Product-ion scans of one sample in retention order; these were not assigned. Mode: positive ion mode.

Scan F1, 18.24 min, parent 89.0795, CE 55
60.9584 : 9 / 67.9525 : 21 / 68.9528 : 100 / 71.9301 : 4 / 72.0452 : 8 / 72.9378 : 22 / 77.9995 : 4 / 86.0070 : 6 / 87.0046 : 36 / 89.0796 : 56

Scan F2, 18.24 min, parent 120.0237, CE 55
78.9976 : 54 / 91.0549 : 51 / 97.0081 : 100 / 120.0240 : 70

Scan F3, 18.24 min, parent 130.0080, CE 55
60.9873 : 8 / 78.9977 : 31 / 97.0081 : 100 / 102.0137 : 3 / 120.0239 : 22

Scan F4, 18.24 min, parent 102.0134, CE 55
60.9873 : 13 / 78.9977 : 34 / 97.0081 : 100 / 102.0135 : 2

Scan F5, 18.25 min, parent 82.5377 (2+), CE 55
55.0551 : 7 / 56.9656 : 34 / 59.5220 : 5 / 71.0298 : 100 / 71.5299 : 7 / 72.0286 : 10 / 80.0351 : 33 / 82.5377 : 24 / 100.0249 : 26 / 118.0353 : 7

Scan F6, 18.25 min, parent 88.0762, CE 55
70.0658 : 1 / 88.0763 : 100

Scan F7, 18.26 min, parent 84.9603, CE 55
56.9656 : 98 / 71.9526 : 24 / 84.9604 : 100

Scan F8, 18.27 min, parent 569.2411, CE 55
80.0888 : 80 / 100.8546 : 84 / 139.9780 : 87 / 152.8764 : 88 / 203.1676 : 100 / 204.9910 : 85 / 279.3293 : 83 / 293.1882 : 88 / 393.4300 : 90 / 505.5964 : 97

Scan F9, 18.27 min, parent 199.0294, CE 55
74.0971 : 4 / 97.0081 : 14 / 106.9925 : 5 / 125.0028 : 14 / 148.0184 : 3 / 156.9745 : 11 / 174.9851 : 100 / 175.9845 : 12 / 176.0135 : 7 / 176.9816 : 5

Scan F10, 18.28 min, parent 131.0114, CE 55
60.9873 : 4 / 71.9300 : 5 / 78.9977 : 19 / 88.1127 : 3 / 97.0081 : 100 / 102.0135 : 3 / 107.9508 : 4 / 120.0239 : 25 / 122.0195 : 2 / 125.9612 : 4

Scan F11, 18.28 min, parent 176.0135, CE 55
78.9977 : 27 / 97.0081 : 100 / 106.9924 : 58 / 120.0239 : 12 / 125.0028 : 83 / 130.0080 : 8 / 138.0343 : 11 / 148.0187 : 14 / 148.0551 : 15 / 166.0658 : 10

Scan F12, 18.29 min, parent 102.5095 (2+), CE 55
60.9873 : 11 / 78.9977 : 34 / 97.0081 : 100 / 120.0239 : 18

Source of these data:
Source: Bacteroides thetaiotaomicron
MS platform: Thermo Q-Exactive HF
Treatment: 13C-labelled inulin tracer
Time: 24 h
Method: Fmoc-derivatization-LC-HRMS
Material: microbial cells
Strain: ATCC 29148
Data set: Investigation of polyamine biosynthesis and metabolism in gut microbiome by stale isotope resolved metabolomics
